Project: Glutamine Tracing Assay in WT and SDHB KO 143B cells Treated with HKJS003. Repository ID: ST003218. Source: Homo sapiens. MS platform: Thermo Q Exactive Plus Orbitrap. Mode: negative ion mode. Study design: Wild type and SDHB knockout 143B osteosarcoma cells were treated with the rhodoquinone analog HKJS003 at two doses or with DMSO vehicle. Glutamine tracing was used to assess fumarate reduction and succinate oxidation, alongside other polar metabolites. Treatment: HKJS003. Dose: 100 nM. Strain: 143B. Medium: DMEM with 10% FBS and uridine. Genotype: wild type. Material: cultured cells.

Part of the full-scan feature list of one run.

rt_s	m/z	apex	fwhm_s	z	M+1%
822	187.073	6.8e4	35	-	-
822	217.084	6.3e4	33	-	-
823	94.003	2.9e5	23	-	-
823	104.024	1.4e5	36	-	-
823	182.056	8.1e4	36	-	-
823	112.003	7.3e4	29	-	-
823	174.041	7.2e4	45	-	-
823	144.019	7.2e4	32	-	-
823	160.070	7.0e4	19	-	-
823	109.003	6.8e4	17	-	-
823	96.044	6.2e4	75	-	-
823	92.032	6.1e4	29	-	-
825	94.040	8.6e4	35	-	-
825	117.045	8.5e4	42	-	-
825	176.941	7.9e4	113	-	-
825	139.014	6.6e4	30	-	-
825	143.045	6.5e4	19	-	-
825	168.077	6.2e4	25	-	-
825	140.034	5.8e4	71	-	-
825	219.007	5.8e4	9	-	-
826	130.050	6.2e4	17	-	-
826	72.992	5.9e4	17	-	-
828	136.014	6.6e4	22	-	-
828	172.105	5.9e4	26	-	-
828	133.991	5.6e4	6	-	-
828	130.058	5.3e4	12	-	-
828	159.893	5.2e4	16	-	-
829	229.084	1.1e5	24	-	-
829	158.054	7.2e4	33	-	-
829	186.067	6.0e4	23	-	-
829	194.057	5.9e4	16	-	-
829	95.060	5.2e4	26	-	-
830	172.051	1.3e5	36	-	-
830	146.046	9.6e4	44	-	-
830	132.039	8.8e4	48	-	-
830	172.070	7.2e4	35	-	-
830	197.058	6.1e4	13	-	-
830	163.050	5.9e4	45	-	-
830	201.089	5.6e4	16	-	-
830	206.068	5.4e4	22	-	-
830	164.057	5.2e4	26	-	-
832	151.039	6.7e4	38	-	-
833	74.992	2.4e5	17	-	-
835	111.008	5.8e4	17	-	-
836	118.004	1.0e5	17	-	-
836	160.070	5.8e4	12	-	-
836	200.173	5.8e4	65	-	-
836	178.073	5.6e4	9	-	-
839	164.115	5.6e4	41	-	-
841	150.001	6.8e4	71	-	-
841	137.054	6.0e4	19	-	-
842	117.019	1.8e5	4	-	-
842	108.032	6.5e4	41	-	-
842	72.992	5.7e4	15	-	-
843	160.892	5.2e4	33	-	-
845	74.992	2.4e5	12	-	-
846	102.987	6.0e4	42	-	-
848	117.020	1.6e5	7	-	-
848	118.932	6.1e4	44	-	-
849	115.029	7.8e4	7	-	-
849	118.004	6.8e4	10	-	-
849	80.010	6.3e4	55	-	-
849	167.045	5.7e4	16	-	-
849	176.065	5.6e4	12	-	-
849	186.067	5.4e4	15	-	-
849	201.089	5.3e4	10	-	-
849	158.054	5.3e4	7	-	-
851	217.084	5.8e4	10	-	-
852	111.008	5.7e4	25	-	-
854	133.065	6.7e4	131	-	-
857	224.916	5.3e4	95	-	-
858	74.992	2.3e5	12	-	-
859	219.007	6.4e4	81	-	-
861	117.020	2.4e5	6	-	-
861	216.853	7.6e4	107	-	-
861	94.040	7.0e4	13	-	-
861	123.038	6.9e4	22	-	-
861	201.089	5.7e4	7	-	-
861	164.057	5.5e4	20	-	-
861	124.014	5.4e4	6	-	-
861	215.068	5.3e4	7	-	-
862	228.089	2.2e5	6	-	-
862	225.089	1.9e5	6	-	-
862	230.105	1.4e5	6	-	-
862	237.089	1.1e5	6	-	-
862	230.068	9.4e4	6	-	-
862	223.074	8.5e4	6	-	-
862	220.084	8.2e4	6	-	-
862	264.101	5.6e4	4	-	-
862	240.100	5.6e4	4	-	-
862	285.111	5.2e4	4	-	-
867	117.019	1.4e5	6	-	-
867	151.039	6.6e4	87	-	-
867	127.039	6.2e4	127	-	-
867	172.105	5.8e4	29	-	-
867	156.041	5.7e4	7	-	-
868	102.988	6.2e4	9	-	-
871	88.003	7.4e4	65	-	-
872	169.123	6.6e4	78	-	-
874	117.020	2.4e5	7	-	-
874	182.047	9.0e4	32	-	-
874	147.055	8.5e4	30	-	-
874	117.045	8.3e4	41	-	-
874	94.040	8.0e4	7	-	-
874	123.038	7.8e4	7	-	-
874	215.068	6.9e4	29	-	-
874	186.067	6.1e4	6	-	-
874	194.057	6.1e4	10	-	-
874	72.992	5.7e4	13	-	-
874	84.027	5.6e4	6	-	-
874	135.038	5.4e4	6	-	-
874	164.057	5.3e4	7	-	-
874	149.082	5.3e4	7	-	-
875	220.084	9.7e4	6	-	-
875	180.041	6.5e4	17	-	-
875	221.068	5.3e4	9	-	-
880	117.019	2.6e5	6	-	-
880	226.073	1.6e5	9	-	-
880	172.070	8.8e4	16	-	-
880	137.054	8.4e4	19	-	-
880	122.071	7.9e4	15	-	-
880	158.054	7.8e4	25	-	-
880	135.038	7.6e4	17	-	-
880	215.057	7.6e4	10	-	-
880	92.032	7.5e4	25	-	-
880	227.068	7.0e4	10	-	-
880	206.068	7.0e4	7	-	-
880	119.043	6.3e4	7	-	-
880	197.057	5.9e4	12	-	-
880	99.008	5.8e4	87	-	-
880	257.079	5.8e4	7	-	-
880	226.110	5.8e4	4	-	-
880	249.090	5.7e4	4	-	-
880	273.111	5.7e4	15	-	-
880	187.081	5.5e4	7	-	-
880	83.049	5.3e4	7	-	-
881	141.055	5.6e4	7	-	-
884	96.959	5.8e4	36	-	-
884	211.134	5.2e4	15	-	-
886	94.003	3.6e5	6	-	-
886	117.020	3.1e5	7	-	-
886	76.003	1.7e5	12	-	-
886	79.029	1.4e5	6	-	-
886	244.084	1.1e5	15	-	-
886	239.105	1.1e5	16	-	-
886	119.035	1.1e5	13	-	-
886	109.003	1.1e5	6	-	-
886	187.073	9.4e4	13	-	-
886	126.019	9.2e4	25	-	-
886	108.032	9.1e4	17	-	-
886	167.045	9.1e4	10	-	-
886	174.041	8.6e4	22	-	-
886	144.019	8.6e4	10	-	-
886	164.065	8.2e4	17	-	-
886	220.084	8.0e4	12	-	-
886	194.057	7.4e4	9	-	-
886	234.100	7.4e4	4	-	-
886	168.077	7.3e4	7	-	-
886	187.081	7.1e4	7	-	-
886	164.057	7.1e4	13	-	-
886	282.111	7.0e4	10	-	-
886	201.089	6.5e4	19	-	-
886	221.068	6.0e4	10	-	-
886	95.060	6.0e4	26	-	-
886	93.045	6.0e4	6	-	-
890	117.020	1.7e5	6	-	-
891	186.067	6.9e4	7	-	-
891	217.084	6.5e4	7	-	-
893	176.941	6.3e4	16	-	-
893	164.115	5.9e4	38	-	-
893	90.922	5.3e4	16	-	-
894	130.094	8.0e4	325	-	-
894	136.891	6.0e4	9	-	-
894	196.910	5.2e4	19	-	-
899	117.019	2.2e5	4	-	-
899	220.084	1.0e5	3	-	-
899	137.071	5.9e4	13	-	-
899	242.069	5.4e4	4	-	-
902	156.066	5.3e4	41	-	-
904	117.020	1.4e5	7	-	-
904	122.987	6.2e4	55	-	-
904	186.157	5.9e4	30	-	-
904	176.941	5.3e4	17	-	-
906	130.058	7.2e4	80	-	-
909	90.922	5.3e4	17	-	-
910	235.954	7.0e4	12	-	-
910	116.079	5.7e4	54	-	-
912	161.913	5.8e4	41	-	-
913	216.853	7.1e4	17	-	-
913	127.039	6.1e4	30	-	-
915	172.105	5.7e4	81	-	-
915	141.055	5.7e4	25	-	-
915	136.891	5.6e4	12	-	-
915	84.989	5.3e4	10	-	-
917	174.946	5.8e4	9	-	-
919	214.073	4.6e5	12	-	-
919	120.019	4.4e5	10	-	-
919	158.046	4.2e5	12	-	-
919	190.073	4.2e5	25	-	-
919	135.030	3.8e5	16	-	-
919	147.030	3.8e5	12	-	-
919	160.062	3.2e5	15	-	-
919	176.046	3.2e5	12	-	-
919	158.035	3.0e5	10	-	-
919	228.089	3.0e5	10	-	-
919	159.030	2.9e5	10	-	-
919	174.078	2.7e5	10	-	-
919	200.057	2.7e5	12	-	-
919	104.024	2.7e5	6	-	-
919	213.089	2.6e5	19	-	-
919	137.046	2.6e5	15	-	-
919	225.089	2.6e5	10	-	-
919	183.067	2.5e5	25	-	-
919	76.003	2.4e5	12	-	-
919	212.094	2.4e5	20	-	-
919	149.035	2.3e5	10	-	-
919	203.093	2.3e5	12	-	-
919	176.057	2.3e5	10	-	-
919	199.062	2.3e5	19	-	-
919	156.056	2.2e5	20	-	-
919	142.040	2.2e5	17	-	-
919	211.073	2.2e5	15	-	-
919	162.030	2.2e5	16	-	-
919	143.036	2.1e5	12	-	-
919	165.077	2.1e5	16	-	-
919	191.093	2.1e5	12	-	-
919	84.019	2.1e5	12	-	-
919	185.046	2.1e5	12	-	-
919	97.003	2.1e5	7	-	-
919	118.004	2.0e5	6	-	-
919	190.062	2.0e5	12	-	-
919	230.105	2.0e5	4	1	4
919	123.030	1.9e5	13	-	-
919	155.036	1.9e5	12	-	-
919	170.046	1.9e5	16	-	-
919	226.073	1.9e5	10	-	-
919	146.046	1.8e5	10	-	-
919	232.084	1.8e5	10	-	-
919	119.035	1.8e5	9	-	-
919	158.072	1.8e5	20	-	-
919	255.100	1.8e5	10	1	5
919	79.029	1.8e5	13	-	-
919	229.084	1.8e5	10	-	-
919	244.084	1.7e5	3	-	-
919	94.040	1.7e5	9	-	-
919	240.089	1.7e5	5	-	-
919	182.056	1.7e5	13	-	-
919	212.057	1.7e5	12	-	-
919	243.100	1.6e5	11	-	-
919	115.029	1.5e5	20	-	-
919	176.082	1.5e5	15	-	-
919	220.084	1.4e5	3	-	-
919	230.068	1.4e5	9	-	-
919	117.045	1.4e5	12	-	-
919	182.047	1.4e5	12	-	-
919	239.105	1.3e5	11	-	-
919	139.014	1.3e5	15	-	-
919	237.089	1.3e5	19	1	7
919	180.041	1.3e5	9	-	-
919	246.100	1.3e5	6	-	-
919	253.085	1.2e5	3	-	-
919	172.070	1.2e5	12	-	-
919	219.088	1.2e5	29	-	-
919	135.038	1.2e5	16	-	-
919	164.065	1.2e5	15	-	-
919	144.019	1.2e5	9	-	-
919	178.073	1.2e5	20	-	-
919	93.045	1.2e5	10	-	-
919	221.068	1.1e5	3	-	-
919	188.046	1.1e5	12	-	-
919	267.100	1.1e5	9	1	7
919	163.051	1.1e5	25	-	-
919	194.057	1.1e5	10	-	-
919	227.069	1.1e5	4	-	-
919	121.003	1.1e5	6	-	-
919	186.067	1.1e5	16	-	-
919	192.077	1.1e5	29	-	-
919	197.058	1.1e5	7	-	-
919	256.085	1.1e5	8	-	-
919	206.068	1.1e5	9	-	-
919	112.003	1.1e5	16	-	-
919	227.105	1.1e5	3	-	-
919	156.041	1.0e5	12	-	-
919	160.070	1.0e5	12	-	-
919	188.082	1.0e5	9	-	-
919	224.094	1.0e5	10	-	-
919	84.027	1.0e5	17	-	-
919	164.057	9.9e4	16	-	-
919	187.073	9.7e4	16	-	-
919	186.042	9.7e4	10	-	-
919	231.089	9.6e4	10	-	-
919	149.082	9.5e4	15	-	-
919	269.116	9.5e4	9	-	-
919	124.014	9.1e4	12	-	-
919	259.095	9.0e4	7	-	-
919	217.084	8.9e4	22	-	-
919	92.013	8.8e4	13	-	-
919	258.100	8.7e4	10	-	-
919	204.052	8.6e4	6	-	-
919	197.083	8.6e4	28	-	-
919	271.095	8.6e4	9	-	-
919	235.084	8.5e4	4	-	-
919	242.069	8.3e4	4	-	-
919	231.100	8.3e4	3	-	-
919	234.100	8.2e4	9	-	-
919	141.066	8.2e4	30	-	-
919	176.065	8.1e4	12	-	-
919	282.111	8.1e4	10	-	-
919	201.089	8.0e4	32	-	-
919	143.045	7.6e4	64	-	-
919	96.044	7.4e4	33	-	-
919	137.071	7.3e4	15	-	-
919	162.041	7.3e4	6	-	-
919	223.083	7.3e4	4	-	-
919	139.061	7.2e4	13	-	-
919	245.079	7.1e4	4	-	-
919	229.073	7.0e4	10	-	-
919	95.060	6.9e4	12	-	-
919	257.080	6.9e4	10	-	-
919	118.932	6.8e4	62	-	-
919	239.069	6.8e4	4	-	-
919	112.998	6.7e4	16	-	-
919	222.078	6.6e4	9	-	-
919	190.081	6.6e4	9	-	-
919	227.094	6.6e4	4	-	-
919	264.101	6.5e4	10	-	-
919	252.101	6.2e4	19	-	-
919	268.096	6.1e4	15	-	-
919	266.116	6.1e4	4	-	-
919	247.084	5.8e4	4	-	-
919	221.104	5.8e4	4	-	-
919	136.949	5.7e4	7	-	-
919	273.111	5.7e4	10	-	-
919	226.110	5.7e4	9	-	-
919	238.074	5.7e4	10	-	-
919	274.095	5.7e4	4	-	-
919	233.068	5.6e4	4	-	-
919	265.085	5.6e4	4	-	-
919	270.111	5.5e4	4	-	-
919	238.085	5.5e4	4	-	-
919	262.095	5.4e4	4	-	-
919	284.127	5.3e4	4	-	-
919	245.116	5.2e4	4	-	-
923	117.020	2.2e5	7	-	-
923	96.959	5.8e4	36	-	-
923	183.138	5.4e4	25	-	-
925	74.992	2.4e5	67	-	-
925	88.003	6.0e4	19	-	-
925	121.059	5.3e4	6	-	-
926	90.922	6.3e4	38	-	-
926	131.083	5.8e4	45	-	-
926	191.019	5.6e4	19	-	-
929	125.060	5.9e4	16	-	-
929	160.892	5.3e4	22	-	-
931	117.020	2.1e5	6	-	-
931	158.943	6.4e4	30	-	-
931	92.013	5.2e4	9	-	-
932	186.157	6.8e4	36	-	-
932	169.123	6.0e4	51	-	-
932	144.019	5.5e4	7	-	-
932	108.032	5.2e4	7	-	-
933	150.001	5.5e4	52	-	-
933	174.946	5.3e4	10	-	-
935	140.071	6.6e4	132	-	-
935	130.058	5.6e4	48	-	-
935	90.026	5.3e4	20	-	-
936	149.060	6.1e4	28	-	-
939	181.072	6.2e4	15	-	-
939	221.068	5.7e4	6	-	-
941	117.020	1.8e5	9	-	-
941	116.079	6.6e4	51	-	-
941	141.055	5.6e4	48	-	-
942	106.044	5.2e4	13	-	-
944	182.963	6.2e4	57	-	-
944	84.989	6.0e4	30	-	-
944	137.071	5.2e4	7	-	-
948	163.039	5.6e4	41	-	-
949	215.068	7.8e4	9	-	-
949	186.067	6.3e4	10	-	-
949	160.070	5.7e4	16	-	-
951	200.173	6.6e4	84	-	-
951	105.037	6.4e4	36	-	-
952	117.020	2.7e5	12	-	-
952	109.003	7.8e4	12	-	-
952	143.045	7.4e4	20	-	-
952	132.031	7.2e4	10	-	-
952	124.014	6.3e4	20	-	-
952	145.040	6.0e4	19	-	-
954	139.062	5.4e4	12	-	-
954	136.891	5.2e4	32	-	-
957	216.853	7.3e4	52	-	-
957	151.039	6.5e4	23	-	-
958	161.913	6.5e4	58	-	-
958	235.953	6.2e4	12	-	-
958	156.066	5.9e4	44	-	-
958	119.043	5.4e4	12	-	-
958	174.030	5.4e4	20	-	-
960	131.043	6.3e4	20	-	-
960	181.072	5.7e4	16	-	-
960	191.019	5.3e4	9	-	-
